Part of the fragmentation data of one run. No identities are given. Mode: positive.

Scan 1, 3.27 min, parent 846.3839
846.3856 (rel. 30), 808.0175 (rel. 23), 772.3533 (rel. 40), 771.3505 (rel. 83)
753.3536 (rel. 29), 659.2694 (rel. 32), 658.2681 (rel. 100), 641.2516 (rel. 21)
630.2682 (rel. 23), 603.3132 (rel. 22), 602.3163 (rel. 26), 587.2317 (rel. 72)
541.2008 (rel. 34), 529.2173 (rel. 24), 458.1864 (rel. 35), 440.1880 (rel. 23)
428.2133 (rel. 29), 401.1668 (rel. 27), 360.1225 (rel. 35), 345.1483 (rel. 25)
344.1408 (rel. 23), 315.1241 (rel. 42), 260.1618 (rel. 21), 246.0708 (rel. 20)
245.0781 (rel. 25), 244.0905 (rel. 22), 204.0905 (rel. 23), 200.0835 (rel. 21)

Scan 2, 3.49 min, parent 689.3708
671.3580 (rel. 23), 542.3336 (rel. 25), 485.0317 (rel. 25), 457.2329 (rel. 41)
433.7210 (rel. 25), 359.1665 (rel. 56), 358.1641 (rel. 27), 357.2069 (rel. 33)
329.1915 (rel. 23), 328.1892 (rel. 100), 284.1257 (rel. 33), 276.1508 (rel. 23)
265.0822 (rel. 23), 259.1321 (rel. 27), 247.1322 (rel. 40), 233.1500 (rel. 45)
230.1203 (rel. 25), 229.1151 (rel. 26), 225.1268 (rel. 24), 216.0960 (rel. 44)
187.1422 (rel. 26), 185.1652 (rel. 37), 183.0650 (rel. 26), 156.0926 (rel. 23)
147.1111 (rel. 30), 138.8311 (rel. 25), 136.0740 (rel. 23), 132.1086 (rel. 24)

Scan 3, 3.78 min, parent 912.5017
912.5049 (rel. 100), 908.4518 (rel. 19), 835.3151 (rel. 13), 794.4504 (rel. 33)
793.4496 (rel. 38), 778.4296 (rel. 13), 684.3929 (rel. 14), 680.3569 (rel. 18)
657.1952 (rel. 15), 653.3534 (rel. 13), 652.3615 (rel. 19), 628.3341 (rel. 17)
600.1270 (rel. 14), 581.3270 (rel. 14), 528.3586 (rel. 15), 485.2640 (rel. 14)
471.9613 (rel. 13), 420.2380 (rel. 14), 377.1938 (rel. 14), 368.1889 (rel. 22)
351.1987 (rel. 15), 323.1447 (rel. 15), 268.1711 (rel. 22), 257.1313 (rel. 13)
236.1052 (rel. 14), 229.1563 (rel. 14), 173.1418 (rel. 14), 120.0798 (rel. 14)

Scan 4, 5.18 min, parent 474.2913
471.2698 (rel. 14), 469.2534 (rel. 13), 466.2477 (rel. 12), 465.2506 (rel. 19)
449.2868 (rel. 13), 447.2432 (rel. 25), 445.2210 (rel. 20), 433.2814 (rel. 14)
432.2763 (rel. 33), 431.2764 (rel. 100), 420.2358 (rel. 12), 419.7755 (rel. 12)
409.8203 (rel. 16), 392.2502 (rel. 14), 373.2737 (rel. 33), 355.2623 (rel. 75)
351.1851 (rel. 13), 341.0963 (rel. 14), 287.2822 (rel. 12), 279.1566 (rel. 12)
268.1250 (rel. 19), 233.1331 (rel. 13), 225.1682 (rel. 11), 215.1437 (rel. 12)
191.1399 (rel. 13), 185.1308 (rel. 13), 147.1181 (rel. 11), 132.1010 (rel. 12)

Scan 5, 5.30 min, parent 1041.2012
838.5656 (rel. 12), 838.0496 (rel. 18), 837.6757 (rel. 10), 837.5583 (rel. 19)
837.0587 (rel. 34), 836.9337 (rel. 10), 836.5483 (rel. 37), 817.5795 (rel. 11)
653.9265 (rel. 12), 635.3774 (rel. 14), 634.4066 (rel. 11), 633.9155 (rel. 14)
633.4117 (rel. 38), 632.9124 (rel. 100), 632.4078 (rel. 70), 632.3454 (rel. 10)
631.1213 (rel. 12), 614.4486 (rel. 10), 610.8814 (rel. 14), 607.5059 (rel. 10)
393.2819 (rel. 11), 391.2754 (rel. 13), 375.2763 (rel. 10), 374.2878 (rel. 10)
373.2809 (rel. 12), 355.3018 (rel. 14), 283.9058 (rel. 10), 147.0770 (rel. 11)

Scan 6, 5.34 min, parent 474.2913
474.2877 (rel. 21), 448.2433 (rel. 14), 447.2428 (rel. 27), 446.2766 (rel. 13)
445.2119 (rel. 13), 437.7811 (rel. 11), 437.3420 (rel. 13), 432.2755 (rel. 46)
431.2738 (rel. 100), 428.7751 (rel. 10), 420.2399 (rel. 11), 419.2594 (rel. 22)
409.7600 (rel. 10), 409.2411 (rel. 15), 387.0745 (rel. 10), 355.2618 (rel. 18)
352.1580 (rel. 11), 274.8589 (rel. 12), 261.1418 (rel. 12), 252.1405 (rel. 14)
238.1584 (rel. 10), 232.8812 (rel. 11), 190.0970 (rel. 12), 149.1334 (rel. 10)
147.1181 (rel. 10), 145.1165 (rel. 10), 133.1494 (rel. 12), 85.0715 (rel. 11)

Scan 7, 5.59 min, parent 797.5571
794.6508 (rel. 4), 648.8630 (rel. 4), 506.3215 (rel. 4), 491.2410 (rel. 4)
425.3777 (rel. 4), 423.3539 (rel. 5), 391.2780 (rel. 6), 391.1839 (rel. 4)
389.2626 (rel. 8), 375.2711 (rel. 7), 374.2785 (rel. 12), 373.2744 (rel. 79)
371.2540 (rel. 7), 356.2643 (rel. 15), 355.2617 (rel. 100), 353.2562 (rel. 5)
338.2516 (rel. 4), 337.2450 (rel. 10), 319.2425 (rel. 6), 299.2401 (rel. 4)
260.1614 (rel. 4), 245.1415 (rel. 4), 214.1185 (rel. 4), 213.1614 (rel. 4)
205.1109 (rel. 4), 149.1285 (rel. 4), 137.0541 (rel. 4), 102.0612 (rel. 4)

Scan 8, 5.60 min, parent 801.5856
442.3682 (rel. 6), 441.3743 (rel. 7), 424.3639 (rel. 11), 423.3574 (rel. 7)
412.3757 (rel. 4), 405.4378 (rel. 4), 375.2784 (rel. 6), 374.2778 (rel. 17)
373.2715 (rel. 85), 357.2745 (rel. 9), 356.9347 (rel. 4), 356.2685 (rel. 32)
355.2633 (rel. 100), 336.0416 (rel. 5), 327.2594 (rel. 4), 320.2883 (rel. 4)
319.2452 (rel. 7), 314.2126 (rel. 7), 260.7261 (rel. 5), 245.1520 (rel. 6)
234.1966 (rel. 5), 228.1250 (rel. 4), 202.1694 (rel. 7), 199.1761 (rel. 6)
177.1586 (rel. 4), 163.1466 (rel. 5), 155.0783 (rel. 4), 145.1094 (rel. 4)

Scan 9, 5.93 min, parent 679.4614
679.4606 (rel. 100), 645.3586 (rel. 13), 639.3734 (rel. 12), 630.4178 (rel. 14)
596.1780 (rel. 11), 577.2941 (rel. 12), 555.7625 (rel. 14), 544.7023 (rel. 12)
543.2836 (rel. 13), 541.2977 (rel. 12), 492.8503 (rel. 11), 351.2110 (rel. 11)
316.1499 (rel. 11), 297.2182 (rel. 12), 289.1415 (rel. 11), 284.8748 (rel. 12)
284.1204 (rel. 13), 244.0943 (rel. 15), 229.1227 (rel. 12), 226.9973 (rel. 12)
223.1503 (rel. 11), 195.1317 (rel. 14), 187.1431 (rel. 11), 164.9184 (rel. 11)
158.0954 (rel. 12), 151.0792 (rel. 16), 134.0409 (rel. 12), 110.0769 (rel. 15)

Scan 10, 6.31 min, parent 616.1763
616.1741 (rel. 100), 614.1765 (rel. 12), 599.7270 (rel. 8), 573.2610 (rel. 8)
561.3960 (rel. 7), 558.2870 (rel. 8), 558.1694 (rel. 11), 557.1644 (rel. 47)
523.2949 (rel. 9), 521.2582 (rel. 10), 513.6255 (rel. 10), 498.1296 (rel. 9)
493.0936 (rel. 7), 432.2440 (rel. 7), 367.2338 (rel. 8), 337.2716 (rel. 40)
285.1667 (rel. 8), 283.0547 (rel. 7), 283.0193 (rel. 47), 281.2030 (rel. 7)
225.1445 (rel. 8), 185.0471 (rel. 9), 131.1113 (rel. 7), 121.1038 (rel. 8)
111.0342 (rel. 8), 105.0327 (rel. 8), 96.0905 (rel. 8), 95.0906 (rel. 8)

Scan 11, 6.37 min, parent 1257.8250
869.0496 (rel. 4), 868.5305 (rel. 3), 867.6672 (rel. 3), 867.5344 (rel. 20)
866.5393 (rel. 33), 865.5323 (rel. 29), 830.5502 (rel. 7), 829.5597 (rel. 10)
619.2850 (rel. 3), 494.7321 (rel. 3), 482.3335 (rel. 3), 477.1002 (rel. 3)
476.2434 (rel. 8), 475.3495 (rel. 4), 475.2383 (rel. 31), 475.1007 (rel. 4)
474.9447 (rel. 3), 474.6989 (rel. 3), 474.2476 (rel. 26), 473.3222 (rel. 7)
473.2402 (rel. 100), 471.2500 (rel. 4), 415.2712 (rel. 3), 394.8488 (rel. 3)
385.2657 (rel. 3), 367.0011 (rel. 3), 358.2796 (rel. 3), 317.1828 (rel. 3)

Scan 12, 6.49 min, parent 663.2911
661.3229 (rel. 11), 645.4143 (rel. 11), 604.2867 (rel. 13), 592.2483 (rel. 13)
542.3299 (rel. 14), 514.8512 (rel. 14), 483.2495 (rel. 13), 473.2611 (rel. 15)
436.2534 (rel. 11), 416.2882 (rel. 11), 339.2777 (rel. 16), 338.2773 (rel. 17)
337.2730 (rel. 100), 314.3288 (rel. 11), 269.0827 (rel. 12), 247.0537 (rel. 10)
245.2284 (rel. 12), 234.9801 (rel. 13), 217.1953 (rel. 12), 211.0406 (rel. 21)
189.0241 (rel. 11), 187.1458 (rel. 11), 155.0124 (rel. 14), 147.1205 (rel. 11)
137.0006 (rel. 11), 127.0865 (rel. 12), 115.1093 (rel. 11), 98.9822 (rel. 11)

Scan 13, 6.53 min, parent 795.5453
795.5453 (rel. 100), 776.3777 (rel. 13), 775.5862 (rel. 13), 737.4859 (rel. 10)
713.4733 (rel. 12), 701.2449 (rel. 12), 667.4927 (rel. 12), 625.0198 (rel. 12)
616.9011 (rel. 10), 545.3434 (rel. 11), 527.2435 (rel. 12), 523.3527 (rel. 12)
500.2696 (rel. 11), 496.2460 (rel. 10), 492.2510 (rel. 12), 473.1924 (rel. 12)
409.2213 (rel. 10), 404.2822 (rel. 10), 380.2572 (rel. 11), 367.0815 (rel. 12)
364.2003 (rel. 13), 339.2854 (rel. 11), 307.1772 (rel. 10), 306.1712 (rel. 12)
221.1300 (rel. 11), 184.0731 (rel. 23), 183.9806 (rel. 11), 133.0876 (rel. 14)

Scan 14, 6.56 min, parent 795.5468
795.5447 (rel. 100), 793.3909 (rel. 12), 694.2042 (rel. 12), 666.1278 (rel. 10)
652.5958 (rel. 10), 616.1711 (rel. 12), 554.3165 (rel. 15), 530.3019 (rel. 12)
515.2988 (rel. 11), 499.3287 (rel. 11), 497.1900 (rel. 11), 475.1580 (rel. 11)
465.2827 (rel. 12), 427.1678 (rel. 12), 391.2475 (rel. 10), 374.1576 (rel. 11)
358.2314 (rel. 15), 328.1307 (rel. 12), 284.8787 (rel. 11), 281.0533 (rel. 12)
269.1517 (rel. 11), 252.1606 (rel. 10), 223.1716 (rel. 16), 218.1812 (rel. 11)
198.9716 (rel. 11), 185.1879 (rel. 11), 175.1301 (rel. 23), 135.1134 (rel. 16)

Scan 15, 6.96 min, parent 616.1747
616.1741 (rel. 100), 558.1652 (rel. 20), 557.1647 (rel. 46), 555.9546 (rel. 13)
541.3532 (rel. 12), 531.2946 (rel. 12), 527.0602 (rel. 11), 525.3474 (rel. 13)
523.2443 (rel. 12), 507.4134 (rel. 11), 504.3463 (rel. 12), 499.2656 (rel. 11)
467.2047 (rel. 11), 431.3224 (rel. 13), 421.2061 (rel. 11), 419.3494 (rel. 10)
363.1309 (rel. 11), 327.2952 (rel. 11), 323.1797 (rel. 11), 322.2727 (rel. 11)
319.2608 (rel. 10), 319.2219 (rel. 18), 227.1232 (rel. 12), 186.0759 (rel. 10)
180.0728 (rel. 15), 140.0631 (rel. 12), 136.0761 (rel. 11), 127.0439 (rel. 14)

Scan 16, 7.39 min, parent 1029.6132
970.5610 (rel. 10), 644.4312 (rel. 12), 550.3248 (rel. 15), 549.3071 (rel. 40)
548.2994 (rel. 100), 546.3583 (rel. 11), 546.2774 (rel. 11), 530.2654 (rel. 10)
526.2831 (rel. 17), 506.3896 (rel. 13), 505.3102 (rel. 20), 504.3044 (rel. 97)
491.9868 (rel. 11), 483.3342 (rel. 10), 482.3238 (rel. 16), 474.2182 (rel. 12)
470.8780 (rel. 16), 462.2691 (rel. 10), 461.2522 (rel. 17), 433.1170 (rel. 10)
421.2763 (rel. 12), 366.1380 (rel. 10), 341.3466 (rel. 12), 341.3065 (rel. 11)
302.1017 (rel. 10), 209.0100 (rel. 10), 169.1035 (rel. 12), 164.0061 (rel. 11)

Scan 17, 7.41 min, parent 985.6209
954.1828 (rel. 4), 941.2645 (rel. 4), 638.6162 (rel. 4), 616.1912 (rel. 4)
548.2913 (rel. 6), 543.4750 (rel. 4), 524.3588 (rel. 5), 506.3085 (rel. 13)
505.3126 (rel. 46), 504.3080 (rel. 100), 504.2360 (rel. 4), 503.9548 (rel. 5)
502.6883 (rel. 5), 486.0176 (rel. 4), 482.3231 (rel. 4), 462.2708 (rel. 8)
461.2684 (rel. 9), 401.1910 (rel. 4), 377.2247 (rel. 4), 364.0794 (rel. 4)
342.3101 (rel. 8), 341.3010 (rel. 6), 332.2342 (rel. 4), 319.2296 (rel. 6)
198.2518 (rel. 4), 149.0075 (rel. 4), 120.0802 (rel. 5), 104.1080 (rel. 5)

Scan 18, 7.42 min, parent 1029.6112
1029.6027 (rel. 14), 853.5049 (rel. 13), 768.6441 (rel. 11), 767.0743 (rel. 14)
656.6196 (rel. 13), 551.1020 (rel. 11), 550.3036 (rel. 22), 549.3004 (rel. 43)
548.3047 (rel. 50), 548.1190 (rel. 12), 547.3546 (rel. 19), 546.3522 (rel. 41)
542.7476 (rel. 14), 539.2707 (rel. 11), 505.3141 (rel. 39), 504.3057 (rel. 100)
488.2936 (rel. 15), 482.3306 (rel. 16), 479.1573 (rel. 18), 464.3171 (rel. 11)
443.2599 (rel. 22), 349.9539 (rel. 12), 342.3060 (rel. 11), 341.3100 (rel. 18)
208.0026 (rel. 11), 192.1447 (rel. 11), 129.0981 (rel. 11), 62.0530 (rel. 14)

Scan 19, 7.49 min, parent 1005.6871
562.7998 (rel. 7), 548.3573 (rel. 10), 547.4476 (rel. 7), 547.3592 (rel. 18)
546.3523 (rel. 29), 544.7950 (rel. 8), 543.3438 (rel. 9), 527.6810 (rel. 6)
527.2779 (rel. 7), 526.4505 (rel. 8), 526.3741 (rel. 12), 525.4969 (rel. 7)
525.3759 (rel. 48), 525.0997 (rel. 6), 524.3710 (rel. 100), 521.3893 (rel. 7)
518.1263 (rel. 6), 488.2846 (rel. 11), 482.3293 (rel. 10), 480.3055 (rel. 6)
449.3582 (rel. 8), 341.3066 (rel. 7), 324.9510 (rel. 6), 194.1333 (rel. 7)
184.0763 (rel. 6), 164.0694 (rel. 6), 144.0623 (rel. 9), 104.1079 (rel. 10)

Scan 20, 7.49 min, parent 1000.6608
856.9150 (rel. 11), 702.3604 (rel. 10), 668.2881 (rel. 15), 631.1816 (rel. 13)
596.3915 (rel. 13), 595.7902 (rel. 11), 562.3236 (rel. 11), 555.5375 (rel. 10)
551.6088 (rel. 11), 547.3522 (rel. 28), 547.2802 (rel. 10), 546.3491 (rel. 100)
541.6168 (rel. 10), 525.3925 (rel. 12), 524.3723 (rel. 29), 495.1698 (rel. 13)
488.2758 (rel. 10), 487.2737 (rel. 25), 484.3262 (rel. 13), 482.3290 (rel. 10)
453.2300 (rel. 10), 452.5241 (rel. 12), 426.2512 (rel. 12), 379.7568 (rel. 11)
379.0211 (rel. 13), 334.0728 (rel. 14), 228.0948 (rel. 14), 104.1047 (rel. 13)

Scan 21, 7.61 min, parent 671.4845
583.2072 (rel. 6), 428.2314 (rel. 6), 381.2184 (rel. 6), 375.2472 (rel. 20)
374.2758 (rel. 6), 367.2613 (rel. 7), 346.2708 (rel. 12), 321.2341 (rel. 16)
320.2304 (rel. 18), 319.2229 (rel. 100), 319.1875 (rel. 8), 319.1469 (rel. 7)
319.0333 (rel. 6), 317.2121 (rel. 10), 315.7080 (rel. 6), 294.3258 (rel. 7)
280.2334 (rel. 6), 276.1421 (rel. 6), 262.2301 (rel. 6), 261.2201 (rel. 6)
206.8310 (rel. 7), 203.1199 (rel. 6), 196.1082 (rel. 11), 188.0250 (rel. 7)
131.0042 (rel. 6), 120.0994 (rel. 7), 109.1008 (rel. 7), 93.0766 (rel. 7)

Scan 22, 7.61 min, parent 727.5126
547.9171 (rel. 3), 391.2190 (rel. 2), 377.2588 (rel. 6), 377.2150 (rel. 2)
376.2528 (rel. 31), 375.2498 (rel. 100), 373.2378 (rel. 4), 372.7439 (rel. 3)
372.2376 (rel. 11), 372.1521 (rel. 2), 335.1878 (rel. 6), 317.1753 (rel. 3)
261.2203 (rel. 3), 242.1333 (rel. 5), 196.1107 (rel. 5), 184.0829 (rel. 2)

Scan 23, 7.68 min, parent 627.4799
572.3619 (rel. 7), 537.5724 (rel. 8), 524.3489 (rel. 6), 449.8097 (rel. 7)
416.3008 (rel. 8), 366.0272 (rel. 7), 347.2107 (rel. 9), 347.1255 (rel. 8)
344.2279 (rel. 7), 341.2544 (rel. 9), 327.2344 (rel. 14), 326.2408 (rel. 45)
325.2339 (rel. 100), 325.1079 (rel. 8), 324.2563 (rel. 14), 323.2585 (rel. 47)
323.2194 (rel. 8), 322.2463 (rel. 10), 317.1938 (rel. 8), 301.1381 (rel. 8)
271.1706 (rel. 12), 269.0438 (rel. 8), 254.0898 (rel. 9), 236.1049 (rel. 8)
233.2091 (rel. 8), 198.8453 (rel. 7), 119.0562 (rel. 8), 97.0634 (rel. 9)

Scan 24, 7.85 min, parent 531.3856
531.3844 (rel. 100), 529.3177 (rel. 8), 486.4202 (rel. 8), 431.2982 (rel. 8)
424.2268 (rel. 8), 401.2701 (rel. 8), 400.3270 (rel. 12), 398.9282 (rel. 14)
371.9381 (rel. 6), 371.0148 (rel. 11), 358.3478 (rel. 10), 358.2650 (rel. 6)
351.2412 (rel. 10), 346.4296 (rel. 12), 344.1100 (rel. 6), 343.3177 (rel. 7)
341.3097 (rel. 14), 326.1674 (rel. 11), 316.3447 (rel. 6), 312.2673 (rel. 10)
287.1611 (rel. 14), 235.0615 (rel. 12), 233.0756 (rel. 12), 200.1031 (rel. 10)
132.1034 (rel. 22), 132.0714 (rel. 9), 117.0907 (rel. 28)

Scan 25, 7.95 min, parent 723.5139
667.4767 (rel. 13), 589.3831 (rel. 7), 515.2347 (rel. 7), 426.2716 (rel. 28)
425.2637 (rel. 100), 424.7466 (rel. 7), 418.0991 (rel. 7), 370.2414 (rel. 9)
366.3065 (rel. 7), 343.2243 (rel. 7), 336.2711 (rel. 8), 322.2358 (rel. 16)
321.2407 (rel. 44), 320.2384 (rel. 7), 299.1920 (rel. 8), 265.1387 (rel. 9)
253.2027 (rel. 8), 243.1326 (rel. 7), 241.2116 (rel. 7), 233.1118 (rel. 7)
191.0217 (rel. 7), 184.0839 (rel. 8), 184.0686 (rel. 7), 154.1291 (rel. 8)
141.9586 (rel. 8), 140.0655 (rel. 7), 124.1214 (rel. 7), 118.0821 (rel. 8)

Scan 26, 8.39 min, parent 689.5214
686.5126 (rel. 6), 481.2394 (rel. 7), 480.2547 (rel. 4), 479.2494 (rel. 16)
462.2320 (rel. 6), 461.2397 (rel. 6), 380.7590 (rel. 4), 361.7430 (rel. 6)
361.2374 (rel. 18), 360.7902 (rel. 5), 360.7434 (rel. 25), 360.3067 (rel. 5)
360.2429 (rel. 39), 359.7438 (rel. 41), 359.2436 (rel. 100), 358.2409 (rel. 13)
357.2460 (rel. 5), 356.2769 (rel. 10), 355.2703 (rel. 45), 354.3311 (rel. 4)
354.2699 (rel. 49), 353.2636 (rel. 24), 243.1235 (rel. 5), 242.1294 (rel. 5)
241.1273 (rel. 14), 241.0217 (rel. 7), 240.1297 (rel. 26), 239.2375 (rel. 19)

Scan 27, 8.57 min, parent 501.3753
501.3768 (rel. 100), 484.2946 (rel. 5), 480.2392 (rel. 5), 460.2563 (rel. 10)
458.2754 (rel. 8), 451.7920 (rel. 8), 409.3044 (rel. 6), 396.9165 (rel. 7)
369.1933 (rel. 8), 333.1804 (rel. 11), 332.1747 (rel. 5), 317.1468 (rel. 6)
303.0063 (rel. 7), 295.0010 (rel. 7), 281.0622 (rel. 10), 263.0513 (rel. 9)
252.0775 (rel. 6), 226.1411 (rel. 7), 222.0703 (rel. 5), 199.0129 (rel. 8)
198.0829 (rel. 6), 192.0474 (rel. 8), 168.1425 (rel. 7), 159.1165 (rel. 9)
153.1063 (rel. 8), 152.9956 (rel. 9), 142.9500 (rel. 8), 122.0371 (rel. 10)

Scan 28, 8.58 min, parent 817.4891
712.4533 (rel. 13), 676.4269 (rel. 13), 628.5226 (rel. 13), 462.3236 (rel. 20)
460.9483 (rel. 14), 458.2673 (rel. 20), 445.2043 (rel. 26), 435.7885 (rel. 12)
417.1890 (rel. 12), 416.1898 (rel. 24), 415.1891 (rel. 23), 408.9112 (rel. 12)
390.1737 (rel. 19), 389.1726 (rel. 14), 380.2918 (rel. 44), 379.2811 (rel. 100)
344.8512 (rel. 17), 341.2970 (rel. 13), 340.2917 (rel. 43), 339.2892 (rel. 48)
272.2615 (rel. 12), 270.1892 (rel. 12), 266.2682 (rel. 20), 265.2505 (rel. 12)
186.0732 (rel. 12), 184.0743 (rel. 74), 168.0655 (rel. 12), 107.9668 (rel. 25)

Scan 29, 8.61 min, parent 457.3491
457.3501 (rel. 100), 442.6624 (rel. 11), 425.2915 (rel. 10), 421.2265 (rel. 10)
416.3693 (rel. 11), 413.2923 (rel. 10), 339.2887 (rel. 18), 327.1586 (rel. 10)
313.2689 (rel. 12), 269.2294 (rel. 13), 265.3038 (rel. 11), 263.2002 (rel. 10)
261.2527 (rel. 8), 247.2381 (rel. 11), 219.0272 (rel. 10), 217.1133 (rel. 9)
211.0896 (rel. 9), 189.1690 (rel. 10), 184.0693 (rel. 9), 177.1691 (rel. 11)
171.1020 (rel. 11), 150.0548 (rel. 11), 147.1205 (rel. 14), 136.1201 (rel. 9)
109.1009 (rel. 10), 103.0476 (rel. 10), 101.0576 (rel. 10), 97.1005 (rel. 11)

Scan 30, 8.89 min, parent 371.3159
369.4261 (rel. 27), 369.3818 (rel. 14), 369.3551 (rel. 12), 368.4502 (rel. 22)
368.4235 (rel. 14), 357.2763 (rel. 12), 353.2978 (rel. 13), 324.3273 (rel. 100)
301.0245 (rel. 12), 269.2690 (rel. 14), 261.2627 (rel. 11), 256.7328 (rel. 12)
242.2782 (rel. 11), 229.1472 (rel. 12), 215.1789 (rel. 14), 163.1467 (rel. 18)
146.1266 (rel. 11), 135.1207 (rel. 18), 125.0979 (rel. 16), 121.1039 (rel. 34)
111.1149 (rel. 14), 111.0783 (rel. 23), 109.0989 (rel. 12), 107.1375 (rel. 13)
107.0876 (rel. 41), 97.1094 (rel. 15), 95.0878 (rel. 15), 93.0721 (rel. 15)

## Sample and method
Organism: Mus musculus
Instrument: maXis
Preparation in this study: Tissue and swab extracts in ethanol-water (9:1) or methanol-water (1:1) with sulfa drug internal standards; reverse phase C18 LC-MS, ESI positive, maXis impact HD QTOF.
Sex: female
Health: healthy
Extract: ethanol-water (9:1)
Method: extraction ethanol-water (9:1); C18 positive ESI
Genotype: specific pathogen free
Title: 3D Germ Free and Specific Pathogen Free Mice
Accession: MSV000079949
